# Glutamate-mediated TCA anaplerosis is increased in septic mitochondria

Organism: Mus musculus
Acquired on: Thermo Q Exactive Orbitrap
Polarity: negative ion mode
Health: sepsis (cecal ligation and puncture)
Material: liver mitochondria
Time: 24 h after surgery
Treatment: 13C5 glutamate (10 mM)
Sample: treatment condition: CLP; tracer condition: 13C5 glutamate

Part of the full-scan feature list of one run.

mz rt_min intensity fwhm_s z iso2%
92.326 1.51 3.4e5 7 - -
128.587 1.51 2.9e5 5 - -
100.285 1.51 2.8e5 15 - -
550.155 1.52 1.1e6 12 - -
114.056 1.52 7.2e5 14 - -
341.086 1.52 4.9e5 7 - -
99.009 1.52 3.5e5 122 - -
341.052 1.52 2.6e5 10 - -
341.046 1.52 2.5e5 4 - -
101.025 1.52 1.3e6 3 - -
89.023 1.52 9.8e5 2 - -
341.090 1.52 7.1e5 6 - -
239.078 1.52 4.0e5 5 - -
341.163 1.52 3.1e5 10 - -
230.115 1.52 2.2e5 6 - -
208.060 1.53 1.4e6 2 - -
71.013 1.53 4.9e5 3 - -
87.009 1.53 4.3e5 7 - -
533.185 1.53 3.9e5 6 - -
253.093 1.53 3.0e5 10 - -
588.226 1.53 2.9e5 6 - -
85.029 1.53 2.9e5 7 - -
683.290 1.53 2.8e5 6 - -
341.080 1.53 2.6e5 6 - -
502.199 1.53 2.5e5 10 - -
518.194 1.53 2.3e5 14 - -
545.221 1.54 1.5e6 15 1 -
161.046 1.54 9.0e5 25 - -
586.247 1.54 6.1e5 9 - -
572.232 1.54 4.5e5 7 - -
205.083 1.54 3.4e5 3 - -
574.211 1.54 3.3e5 10 - -
208.057 1.54 3.2e5 10 - -
548.167 1.54 3.2e5 6 - -
208.056 1.54 2.4e5 8 - -
73.029 1.54 2.3e5 3 - -
111.009 1.54 2.3e5 10 - -
216.099 1.54 2.2e5 2 - -
211.064 1.55 5.0e5 24 - -
600.300 1.55 3.5e5 8 - -
658.234 1.55 2.7e5 9 - -
515.127 1.55 2.3e5 14 - -
341.120 1.56 4.2e6 11 1 -
79.957 1.56 1.2e6 3 - -
401.145 1.56 1.1e6 9 - -
156.013 1.56 6.6e5 21 - -
527.211 1.56 4.2e5 8 - -
721.198 1.56 3.1e5 4 - -
543.205 1.56 3.0e5 8 - -
114.042 1.56 2.5e5 6 - -
553.961 1.56 2.5e5 5 - -
546.441 1.56 2.5e5 5 - -
746.253 1.56 2.4e5 10 - -
533.168 1.56 2.2e5 10 - -
89.024 1.57 2.4e6 6 - -
113.930 1.57 6.5e5 11 - -
137.548 1.57 3.4e5 14 - -
99.259 1.57 3.4e5 5 - -
222.070 1.57 2.9e5 9 - -
516.214 1.57 2.7e5 11 - -
759.240 1.57 2.3e5 7 - -
101.025 1.58 1.2e6 5 - -
148.041 1.58 9.5e5 23 - -
71.013 1.58 7.6e5 6 - -
143.035 1.58 3.8e5 20 - -
557.221 1.58 2.4e5 9 - -
73.030 1.58 2.3e5 3 - -
87.045 1.59 9.5e5 13 - -
458.189 1.59 8.2e5 18 - -
452.136 1.59 7.6e5 4 - -
121.030 1.59 6.3e5 8 - -
243.063 1.59 3.4e5 3 - -
342.955 1.59 2.8e5 6 - -
124.007 1.59 2.3e5 12 - -
226.145 1.59 2.2e5 9 - -
894.298 1.60 3.2e6 18 1 -
99.147 1.60 1.2e6 6 - -
75.009 1.60 1.1e6 7 - -
79.957 1.60 1.1e6 7 - -
609.190 1.60 7.4e5 3 - -
94.030 1.60 7.1e5 15 - -
429.156 1.60 4.5e5 13 - -
341.134 1.60 3.9e5 14 - -
683.282 1.60 3.5e5 13 - -
341.080 1.60 3.4e5 5 - -
560.240 1.60 2.9e5 5 - -
788.266 1.60 2.7e5 13 - -
214.049 1.60 2.4e5 11 - -
89.024 1.61 2.3e6 9 - -
267.074 1.61 7.0e5 3 - -
122.025 1.61 6.6e5 10 - -
683.160 1.61 2.5e5 3 - -
401.117 1.62 1.1e6 12 - -
103.040 1.62 9.3e5 13 - -
473.164 1.62 8.9e5 13 1 -
209.065 1.63 1.3e6 11 - -
208.060 1.63 1.2e6 13 - -
401.120 1.63 1.0e6 5 - -
210.072 1.63 3.7e5 22 - -
157.087 1.63 3.1e5 122 - -
71.014 1.64 6.8e5 5 - -
105.038 1.65 6.8e5 13 - -
551.163 1.65 3.5e5 8 - -
101.024 1.66 1.2e6 2 - -
159.103 1.66 1.0e6 18 - -
515.210 1.66 8.7e5 17 - -
87.009 1.66 4.4e5 3 - -
99.259 1.66 2.7e5 11 - -
720.205 1.66 2.6e5 15 - -
75.009 1.67 1.0e6 9 - -
401.146 1.67 1.0e6 7 - -
159.030 1.68 3.3e5 132 - -
558.217 1.68 2.9e5 13 - -
99.146 1.68 2.9e5 21 - -
112.052 1.68 2.4e5 5 - -
121.030 1.69 6.8e5 5 - -
87.009 1.69 5.6e5 16 - -
73.030 1.69 2.4e5 5 - -
341.073 1.69 2.3e5 4 - -
341.148 1.69 2.2e5 12 - -
79.957 1.70 9.6e5 8 - -
119.035 1.70 8.3e5 7 - -
122.025 1.70 7.1e5 7 - -
529.226 1.71 1.0e6 19 1 -
559.237 1.71 1.0e6 19 - -
401.120 1.71 7.6e5 9 - -
121.030 1.71 5.9e5 3 - -
71.014 1.71 3.9e5 7 - -
101.025 1.72 1.1e6 3 - -
179.014 1.72 4.3e5 7 - -
341.083 1.72 2.5e5 5 - -
89.024 1.73 1.4e6 10 - -
181.010 1.75 1.0e6 10 - -
550.204 1.75 8.1e5 3 - -
765.226 1.75 7.2e5 18 1 -
89.024 1.76 1.4e6 7 1 5
134.047 1.76 5.5e5 17 - -
113.025 1.76 5.3e5 6 - -
103.040 1.77 7.2e5 4 1 -
94.030 1.77 5.8e5 3 - -
119.035 1.77 5.5e5 5 - -
71.014 1.77 3.8e5 7 - -
490.161 1.78 1.7e6 24 - -
522.184 1.78 8.4e5 10 1 -
339.283 1.78 2.2e5 7 - -
179.014 1.79 5.9e5 4 - -
71.014 1.79 2.6e5 4 - -
832.273 1.80 3.2e5 15 - -
221.025 1.81 1.4e6 7 - -
400.093 1.81 1.1e6 14 - -
914.273 1.82 2.4e5 20 1 -
79.957 1.84 1.2e6 7 - -
491.165 1.84 3.5e5 25 - -
178.958 1.85 8.7e5 3 - -
94.030 1.85 7.4e5 7 - -
116.072 1.86 5.7e5 22 - -
113.025 1.86 3.0e5 53 - -
781.233 1.86 2.3e5 11 - -
181.010 1.87 2.5e6 34 1 24
208.060 1.87 1.1e6 5 - -
417.138 1.87 8.0e5 5 1 8
134.047 1.87 5.5e5 7 - -
632.185 1.87 3.2e5 20 1 -
79.957 1.88 1.2e6 5 - -
142.991 1.88 3.7e5 19 - -
192.973 1.88 2.2e5 20 - -
263.036 1.89 4.7e5 27 - -
221.025 1.90 2.9e6 8 1 31
166.994 1.92 3.4e5 26 - -
423.113 1.94 4.7e5 21 - -
267.147 1.95 5.8e5 11 1 -
230.115 1.95 2.4e5 16 - -
178.958 1.98 1.0e6 6 - -
483.135 1.98 8.9e5 21 - -
75.917 1.98 5.7e5 4 - -
221.025 2.01 2.6e6 5 - -
140.995 2.01 3.7e5 30 - -
162.020 2.01 3.3e5 123 - -
139.000 2.01 3.3e5 33 - -
102.976 2.03 1.3e6 17 - -
164.999 2.06 2.8e5 33 - -
221.025 2.07 2.4e6 3 - -
203.104 2.07 7.6e5 22 1 -
179.015 2.08 2.0e6 27 1 -
207.010 2.08 4.7e5 31 - -
148.044 2.09 1.2e6 24 1 -
208.060 2.09 5.5e5 7 - -
221.025 2.11 2.4e6 10 - -
244.131 2.18 8.8e5 22 - -
208.060 2.19 5.3e5 14 - -
249.979 2.19 3.1e5 52 - -
232.976 2.19 2.4e5 108 - -
258.147 2.20 7.9e5 38 - -
235.076 2.20 2.6e5 26 - -
208.071 2.21 4.6e5 7 - -
417.138 2.22 6.4e5 33 1 10
320.174 2.25 2.6e5 15 1 -
221.025 2.27 2.0e6 4 - -
208.061 2.28 4.7e5 16 - -
205.066 2.29 3.3e5 44 - -
